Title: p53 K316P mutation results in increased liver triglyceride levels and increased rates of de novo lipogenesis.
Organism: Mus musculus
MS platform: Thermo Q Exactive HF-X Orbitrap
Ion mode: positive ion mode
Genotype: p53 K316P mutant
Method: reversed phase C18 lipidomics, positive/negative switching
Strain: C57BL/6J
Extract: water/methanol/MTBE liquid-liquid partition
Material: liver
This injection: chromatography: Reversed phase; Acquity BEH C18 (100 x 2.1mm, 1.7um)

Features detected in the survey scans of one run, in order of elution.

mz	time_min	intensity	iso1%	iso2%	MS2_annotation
684.614	12.97	5.0e7	47	11	C41H78O6 [M+NH4]+
605.551	12.97	4.6e7	43	-
966.755	13.03	6.2e7	69	-	TG 60:13, C63H96O6 [M+NH4]+
1447.965	13.06	8.0e7	90	-
1497.981	13.08	8.4e7	94	47
1515.008	13.08	3.9e7	88	47
652.660	13.08	3.8e7	46	-	Cer 42:0;O2, C42H85NO3 [M+H]+
916.740	13.10	1.2e8	64	-
647.504	13.10	6.1e7	47	-
597.488	13.13	1.3e8	42	-
897.695	13.13	7.8e7	61	25
875.711	13.13	4.4e7	60	-	C57H94O6 [M+H]+
595.473	13.13	4.1e7	44	-
942.755	13.15	3.4e8	67	-	C61H100NO6+
269.227	13.15	2.7e8	22	2
947.711	13.15	6.1e7	70	24	C61H96NaO6+
992.771	13.17	1.2e8	77	-	C65H98O6 [M+NH4]+
840.708	13.17	4.4e7	56	-	TG 50:6, C53H90O6 [M+NH4]+
1474.979	13.19	8.8e7	-	-
623.504	13.19	7.8e7	47	-
1491.009	13.19	3.8e7	94	-
242.284	13.19	3.5e7	-	-	C16H36N+
1423.965	13.24	2.4e8	86	40
1440.991	13.24	9.0e7	84	42
1445.946	13.24	6.1e7	87	-
790.692	13.26	1.6e8	53	15	TG 46:3, C49H88O6 [M+NH4]+
764.676	13.26	1.4e8	56	18
866.724	13.26	1.4e8	61	-	TG 52:7, C55H92O6 [M+NH4]+
738.660	13.26	6.7e7	54	17
712.645	13.26	3.6e7	46	11	TG 40:0, C43H82O6 [M+NH4]+
599.503	13.28	1.9e9	43	10
1449.981	13.28	1.4e9	91	43
1467.007	13.28	5.7e8	90	44
892.739	13.28	4.0e8	66	-	TG 54:8, C57H94O6 [M+NH4]+
1471.961	13.28	2.6e8	92	52
491.409	13.28	3.4e7	40	-
519.441	13.30	4.7e7	34	-
968.771	13.33	2.6e8	70	-	C63H102NO6+
816.708	13.33	2.3e8	54	17
621.488	13.33	6.4e7	46	-
994.786	13.33	6.3e7	71	-	TG 62:13, C65H100O6 [M+NH4]+
1475.995	13.35	1.9e8	90	46
625.519	13.35	1.3e8	47	-
1493.022	13.35	7.8e7	91	45
1497.978	13.35	3.9e7	87	86
842.723	13.37	5.5e8	61	19	TG 50:5, C53H92O6 [M+NH4]+
545.457	13.37	6.6e7	37	-
868.739	13.39	1.5e9	62	-	TG 52:6, C55H94O6 [M+NH4]+
571.472	13.39	2.0e8	39	-	C37H63O4+
851.712	13.39	1.5e8	61	-
873.694	13.39	1.2e8	63	-	C55H94NaO6+
825.697	13.39	5.4e7	53	18
847.679	13.39	4.6e7	60	-	C53H92O6 [M+Na]+
889.668	13.39	3.6e7	55	24
548.476	13.39	3.5e7	-	-
918.755	13.42	9.4e8	66	-
923.710	13.42	7.8e7	65	-
894.755	13.44	2.8e9	64	-
597.488	13.44	6.1e8	44	-
877.728	13.44	3.0e8	62	21
899.710	13.44	2.3e8	59	-
944.770	13.46	1.2e9	68	-	C61H98O6 [M+NH4]+
647.503	13.46	1.0e8	47	-
949.726	13.46	1.0e8	66	-
927.743	13.46	7.9e7	66	-
915.684	13.46	5.6e7	58	25
964.834	13.46	4.3e7	68	-
978.849	13.46	4.1e7	53	20
994.786	13.51	8.1e7	75	-	C65H104NO6+
968.771	13.53	3.4e8	67	-
970.784	13.53	2.8e8	-	-	TG 60:11, C63H100O6 [M+NH4]+
1425.980	13.53	8.2e7	89	45
1451.996	13.55	5.8e8	89	43
1469.023	13.55	2.1e8	93	47
602.523	13.55	1.9e8	23	-
1473.978	13.55	1.0e8	95	-
595.472	13.55	7.4e7	44	-
1478.011	13.57	1.1e8	95	49
627.535	13.57	6.7e7	45	13
882.755	13.60	9.9e7	71	21	TG 53:6, C56H96O6 [M+NH4]+
649.519	13.60	7.5e7	49	20
856.739	13.60	7.1e7	61	20	TG 51:5, C54H94O6 [M+NH4]+
1495.039	13.60	4.8e7	80	37
623.504	13.62	1.7e8	45	-
996.801	13.62	7.1e7	75	-
906.755	13.62	5.7e7	57	-
932.770	13.62	4.4e7	64	-
930.762	13.62	3.6e7	-	-
921.774	13.64	1.1e9	-	-
792.708	13.64	3.0e8	57	17
521.457	13.64	1.8e8	37	6	C33H61O4+
495.441	13.64	1.4e8	38	7	C31H59O4+
925.726	13.64	1.2e8	65	-
740.676	13.64	1.2e8	56	12
766.692	13.64	1.1e8	51	14	TG 44:1, C47H88O6 [M+NH4]+
493.425	13.64	3.9e7	33	-
818.724	13.67	9.7e8	55	17
547.473	13.67	5.5e8	39	-	C35H63O4+
971.790	13.67	1.8e8	91	-
849.695	13.67	1.3e8	63	-
519.441	13.67	7.2e7	33	-
823.679	13.67	6.9e7	61	-
844.740	13.69	2.1e9	59	18
573.488	13.69	1.3e9	41	-
621.488	13.69	7.1e7	46	-
545.457	13.69	5.7e7	38	-
870.755	13.71	4.2e9	60	21	TG 52:5, C55H96O6 [M+NH4]+
853.729	13.71	3.0e8	-	-
875.711	13.71	2.3e8	57	-
827.713	13.71	1.2e8	59	21
940.835	13.71	3.6e7	-	-
891.685	13.71	3.5e7	60	-
599.504	13.73	1.7e9	44	-
896.771	13.76	4.8e9	64	-	TG 54:6, C57H98O6 [M+NH4]+
879.744	13.76	4.9e8	64	-
571.473	13.76	1.4e8	46	-	C37H63O4+
946.786	13.80	1.1e9	71	-
597.488	13.80	4.7e8	44	-
854.732	13.80	1.8e8	36	-
929.755	13.80	8.3e7	66	-
920.771	13.82	3.5e9	65	-
903.743	13.82	2.6e8	69	-
647.504	13.82	1.6e8	50	-
925.726	13.85	1.2e8	66	-
951.743	13.85	4.4e7	70	-
973.805	13.87	9.9e7	-	-
832.739	13.87	9.4e7	59	16
1454.012	13.87	6.8e7	88	39
858.755	13.89	3.4e8	58	19	TG 51:4, C54H96O6 [M+NH4]+
884.770	13.89	3.3e8	59	20
587.504	13.89	8.2e7	38	-	C38H67O4+
561.488	13.89	7.6e7	40	-	C36H65O4+
948.800	13.91	9.3e8	66	23
651.534	13.91	9.8e7	51	13
931.774	13.91	9.2e7	69	-
953.756	13.91	6.9e7	63	29
998.817	13.91	5.9e7	77	-	C65H108NO6+
922.786	13.94	3.7e9	65	22
905.759	13.94	3.3e8	65	23
927.741	13.94	2.3e8	61	-
625.519	13.94	2.1e8	46	-
649.519	13.94	1.5e8	53	-
908.770	13.94	7.2e7	45	-
943.715	13.94	3.9e7	59	27
623.504	13.96	2.7e8	46	-
901.726	13.96	2.1e8	66	-	C57H98NaO6+
910.784	13.96	5.4e7	53	28
934.786	13.96	3.8e7	63	-
974.816	13.98	2.0e8	67	-	C63H108NO6+
1425.393	13.98	3.8e7	102	87
794.723	14.00	2.3e8	60	-
521.457	14.00	1.5e8	30	-
825.695	14.00	4.7e7	41	-
846.755	14.03	5.1e9	59	18	TG 50:3, C53H96O6 [M+NH4]+
573.488	14.03	1.3e9	41	-
820.739	14.03	1.0e9	61	17	TG 48:2, C51H94O6 [M+NH4]+
549.488	14.03	8.3e8	38	7	C35H65O4+
547.472	14.03	4.2e8	37	-
851.709	14.03	1.3e8	46	-
829.729	14.03	1.1e8	48	20	C53H97O6+
1675.479	14.03	5.7e7	94	59
601.519	14.05	1.9e9	42	-
523.473	14.05	1.1e8	36	-
1701.492	14.05	5.1e7	135	84
898.786	14.07	6.7e9	64	21	TG 54:5, C57H100O6 [M+NH4]+
575.504	14.07	2.4e9	41	9	C37H67O4+
881.759	14.07	4.9e8	62	-
1727.509	14.07	7.8e7	117	75
872.771	14.09	1.1e10	61	20
599.504	14.09	1.8e9	41	-
855.744	14.09	6.7e8	63	19
1753.524	14.09	5.9e7	104	65
837.731	14.09	3.9e7	50	20
877.725	14.12	1.5e8	65	-
922.786	14.14	2.0e9	66	-
905.758	14.14	1.5e8	68	-
649.519	14.14	1.2e8	41	-
623.504	14.16	9.3e7	-	-
927.742	14.16	5.4e7	71	-
597.488	14.16	4.4e7	44	-
369.352	14.21	5.2e7	33	-	C27H45+
950.817	14.23	9.7e8	66	24	TG 58:7, C61H104O6 [M+NH4]+
860.770	14.23	8.1e8	61	19
886.786	14.23	6.1e8	61	20	TG 53:4, C56H100O6 [M+NH4]+
834.754	14.23	1.9e8	53	15	TG 49:2, C52H96O6 [M+NH4]+
587.503	14.23	1.4e8	44	-
627.534	14.23	1.3e8	43	-
563.504	14.23	1.2e8	45	8	C36H67O4+
589.519	14.23	1.0e8	44	9
933.790	14.23	1.0e8	72	24
561.488	14.23	9.9e7	42	-	C36H65O4+
955.772	14.23	5.4e7	81	30
865.725	14.23	4.4e7	57	19
924.801	14.25	3.7e9	66	-
907.774	14.25	3.6e8	67	22
651.535	14.25	2.3e8	51	23
929.757	14.25	2.3e8	56	-
912.802	14.25	1.5e8	56	21	TG 55:5, C58H102O6 [M+NH4]+
625.519	14.27	4.0e8	45	-
903.741	14.27	2.4e8	58	-
976.833	14.30	2.4e8	69	26	C63H106O6 [M+NH4]+
603.534	14.34	1.3e9	44	-	C39H71O4+
549.488	14.34	8.5e8	40	-	C35H65O4+
853.726	14.34	7.7e7	62	-	C53H98NaO6+
900.802	14.36	6.2e9	63	22
822.755	14.36	6.2e8	59	18	TG 48:1, C51H96O6 [M+NH4]+
523.473	14.36	7.0e7	53	-
1679.508	14.36	4.1e7	133	78
831.741	14.36	4.1e7	57	-	C53H99O6+
874.786	14.39	1.3e10	62	20
601.519	14.39	3.1e9	43	-
577.519	14.39	1.9e9	39	-
1757.554	14.39	5.7e7	119	72
944.865	14.39	3.8e7	62	-
848.770	14.41	3.7e9	61	19	TG 50:2, C53H98O6 [M+NH4]+
575.504	14.41	3.1e9	42	-	C37H67O4+
857.759	14.41	3.2e8	58	20
1731.540	14.41	1.3e8	130	80
1705.524	14.41	1.1e8	106	71
796.739	14.41	5.6e7	40	-	TG 46:0, C49H94O6 [M+NH4]+
839.750	14.41	3.6e7	57	-
551.504	14.43	5.5e8	36	8
883.775	14.45	2.4e8	60	21	C57H102O6 [M+H]+
599.504	14.45	1.9e8	42	-
627.535	14.47	2.1e8	48	-
977.836	14.47	4.8e7	-	-
926.818	14.52	1.7e9	63	-	TG 56:5, C59H104O6 [M+NH4]+
909.790	14.52	1.6e8	68	-
653.551	14.52	1.4e8	49	16
906.760	14.52	7.8e7	-	-
862.786	14.54	7.0e8	60	20
589.519	14.54	2.5e8	40	-	C38H69O4+
836.771	14.54	1.9e8	57	16	TG 49:1, C52H98O6 [M+NH4]+
563.504	14.54	1.8e8	36	-	C36H67O4+
935.806	14.54	6.4e7	69	26
888.802	14.57	1.0e9	64	21
952.833	14.57	6.9e8	68	-	TG 58:6, C61H106O6 [M+NH4]+
914.818	14.57	3.1e8	67	24	TG 55:4, C58H104O6 [M+NH4]+
879.742	14.57	1.8e8	61	-	C55H100O6 [M+Na]+
978.849	14.57	1.7e8	72	27	C63H112NO6+
591.535	14.57	1.2e8	43	11
615.535	14.57	8.5e7	51	-
893.757	14.57	7.4e7	70	22
565.519	14.57	5.3e7	42	-
617.551	14.57	5.1e7	42	-
867.741	14.57	4.6e7	72	17	C54H100NaO6+
537.488	14.57	3.6e7	44	-
369.352	14.59	3.3e8	32	-	C27H45+
931.773	14.59	1.3e8	69	28
873.774	14.59	7.8e7	-	-
957.788	14.59	6.0e7	76	25
940.832	14.59	4.1e7	70	-	TG 57:5, C60H106O6 [M+NH4]+
761.739	14.61	1.6e8	50	-
625.520	14.61	6.7e7	42	-	C41H70O5 [M+H-H2O]+
907.772	14.63	2.2e8	57	-
1787.602	14.66	4.7e7	92	55
902.817	14.68	5.7e9	64	21	TG 54:3, C57H104O6 [M+NH4]+
603.535	14.68	4.2e9	43	14
928.832	14.68	1.1e9	63	-
629.550	14.68	3.0e8	45	-
859.775	14.68	1.2e8	57	25	C55H102O6 [M+H]+
885.790	14.68	1.1e8	65	30	C57H105O6+
1761.587	14.68	1.0e8	138	80
876.802	14.70	1.1e10	61	20	TG 52:2, C55H102O6 [M+NH4]+
577.519	14.70	4.8e9	41	9	C37H69O4+
1735.570	14.70	2.0e8	119	73
1709.555	14.70	1.5e8	135	86
850.786	14.72	3.6e9	58	19
551.504	14.72	1.0e9	39	8	C35H67O4+
1683.539	14.72	7.2e7	148	81
824.770	14.75	6.4e8	58	17
912.809	14.77	3.5e7	-	-
855.742	14.79	7.6e7	65	-
627.535	14.79	4.8e7	-	-
978.850	14.79	3.8e7	-	-
881.757	14.81	2.4e8	61	-	C55H102O6 [M+Na]+
933.788	14.81	6.1e7	64	-
599.504	14.81	4.2e7	44	-
946.880	14.81	3.5e7	64	-
954.849	14.84	3.2e8	67	-	C61H108O6 [M+NH4]+
942.849	14.84	8.3e7	73	33	TG 57:4, C60H108O6 [M+NH4]+
872.771	14.84	6.3e7	-	-
960.895	14.84	3.5e7	63	-
897.731	14.84	3.4e7	60	-	C55H102KO6+
890.818	14.86	7.6e8	63	21	TG 53:2, C56H104O6 [M+NH4]+
916.833	14.86	4.2e8	63	24	TG 55:3, C58H106O6 [M+NH4]+
864.802	14.86	3.2e8	61	19
591.535	14.86	2.6e8	46	14	C38H71O4+
617.551	14.86	1.6e8	42	-	C40H73O4+
895.773	14.86	7.4e7	82	29
921.789	14.86	4.9e7	78	29
980.865	14.88	1.1e8	71	-	TG 60:6, C63H110O6 [M+NH4]+
565.520	14.88	7.3e7	43	7	C36H69O4+
619.566	14.88	5.3e7	38	10
838.787	14.90	4.9e7	59	16	TG 49:0, C52H100O6 [M+NH4]+
873.773	14.90	3.7e7	-	-
369.352	14.95	2.5e8	28	-
935.804	14.95	2.4e8	64	23
763.754	14.95	5.3e7	47	13
961.820	14.95	5.1e7	61	24
930.849	14.97	2.5e9	65	22
631.566	14.97	1.1e9	47	-	C41H75O4+
956.864	14.97	5.8e8	72	25
909.788	14.97	2.8e8	63	20
657.582	14.97	1.4e8	46	-
659.597	14.97	8.2e7	48	-
974.911	14.97	3.9e7	67	-
913.821	14.97	3.6e7	-	-
904.833	15.00	5.5e9	63	21
1791.633	15.00	6.2e7	124	80
887.806	15.00	4.7e7	76	-	C57H106O6 [M+H]+
605.550	15.02	2.3e9	43	14	C39H73O4+
1765.617	15.02	8.0e7	121	87
878.817	15.04	4.2e9	62	20	TG 52:1, C55H104O6 [M+NH4]+
633.579	15.04	2.1e8	43	9
1739.601	15.04	7.4e7	123	90
1713.588	15.04	4.0e7	92	61
579.535	15.06	1.2e9	43	9	C37H71O4+
852.801	15.06	1.0e9	59	19
551.504	15.06	3.3e8	-	-	C35H67O4+
883.772	15.06	2.3e8	55	18
925.763	15.06	3.5e7	73	30
948.894	15.06	3.5e7	59	24
857.757	15.08	7.1e7	62	-
982.880	15.13	6.1e7	72	-	TG 60:5, C63H112O6 [M+NH4]+
918.849	15.17	3.0e8	64	24	TG 55:2, C58H108O6 [M+NH4]+
944.865	15.17	1.5e8	65	28	TG 57:3, C60H110O6 [M+NH4]+
563.540	15.17	1.4e8	41	-
619.567	15.17	9.5e7	44	21	C40H75O4+
881.757	15.17	4.5e7	57	-
923.803	15.17	4.1e7	87	35
645.582	15.17	3.7e7	42	-
892.834	15.19	2.1e8	63	22	TG 53:1, C56H106O6 [M+NH4]+
589.556	15.19	6.5e7	44	-
898.787	15.19	5.4e7	-	-	TG 54:5, C57H100O6 [M+NH4]+
593.551	15.19	4.9e7	41	9
862.824	15.19	3.7e7	64	20
537.525	15.22	5.0e7	37	-
565.555	15.22	4.5e7	44	10
970.881	15.22	4.0e7	70	-	C62H116NO6+
866.818	15.22	3.9e7	59	19
958.881	15.28	7.8e8	69	25	TG 58:3, C61H112O6 [M+NH4]+
659.598	15.28	3.3e8	48	-	C43H79O4+
984.896	15.28	2.5e8	67	28	TG 60:4, C63H114O6 [M+NH4]+
963.836	15.28	8.2e7	67	23
932.865	15.30	1.9e9	65	22	TG 56:2, C59H110O6 [M+NH4]+
937.820	15.30	2.1e8	65	22
953.794	15.30	4.5e7	65	27
685.614	15.30	4.3e7	50	-
1002.944	15.30	3.6e7	73	26
633.582	15.32	6.7e8	44	15	C41H77O4+
906.849	15.35	2.5e9	62	21	TG 54:1, C57H108O6 [M+NH4]+
605.551	15.35	6.3e8	44	-	C39H74O5 [M+H-H2O]+
911.804	15.35	2.6e8	63	22
661.611	15.35	8.1e7	45	12
927.778	15.35	5.4e7	58	26	C57H108KO6+
976.927	15.35	4.3e7	79	27
990.943	15.35	3.7e7	64	25
607.566	15.37	5.5e8	41	10
880.833	15.38	5.2e8	64	20	TG 52:0, C55H106O6 [M+NH4]+
579.535	15.38	2.4e8	40	11
885.789	15.38	6.9e7	57	21
946.880	15.50	1.1e8	66	23
920.865	15.50	9.9e7	64	21	TG 55:1, C58H110O6 [M+NH4]+
972.896	15.50	8.0e7	67	-	TG 59:3, C62H114O6 [M+NH4]+
647.598	15.50	3.7e7	42	-	C42H79O4+
591.572	15.52	7.5e7	44	-
565.556	15.54	8.0e7	41	7
593.587	15.54	4.0e7	40	9
1012.927	15.59	4.0e7	69	27	TG 62:4, C65H118O6 [M+NH4]+
960.896	15.66	4.4e8	68	25	TG 58:2, C61H114O6 [M+NH4]+
661.613	15.66	1.6e8	47	26
965.851	15.66	4.7e7	67	24
934.880	15.68	4.9e8	66	22
986.912	15.68	2.7e8	69	26	TG 60:3, C63H116O6 [M+NH4]+
635.598	15.68	1.0e8	45	10
687.629	15.68	6.4e7	50	-	C45H84O5 [M+H-H2O]+
939.836	15.68	5.4e7	66	20
689.644	15.68	4.4e7	47	11
908.865	15.70	1.4e8	63	20	TG 54:0, C57H110O6 [M+NH4]+
242.284	15.72	4.0e7	19	-	C16H36N+
974.912	15.84	4.9e7	68	25	TG 59:2, C62H116O6 [M+NH4]+
948.897	15.84	4.7e7	66	22	TG 57:1, C60H114O6 [M+NH4]+
619.603	15.84	3.5e7	43	-
593.588	15.88	4.4e7	45	9
988.929	16.00	1.5e8	70	25	TG 60:2, C63H118O6 [M+NH4]+
689.645	16.00	6.4e7	48	17
1014.944	16.00	4.2e7	73	30	TG 62:3, C65H120O6 [M+NH4]+
962.913	16.02	1.6e8	67	24
663.630	16.04	3.5e7	46	12
1195.127	16.06	1.4e8	94	43
1066.954	16.20	4.6e7	80	31
1049.928	16.20	4.6e7	80	31
990.944	16.39	3.6e7	68	26	C63H124NO6+
1263.190	16.51	4.5e8	99	49
1246.163	16.51	4.8e7	96	47
1066.954	16.67	3.5e7	78	30
1331.252	16.99	3.7e8	103	56
1066.953	16.99	7.9e7	80	33
1125.054	17.11	3.9e7	82	36
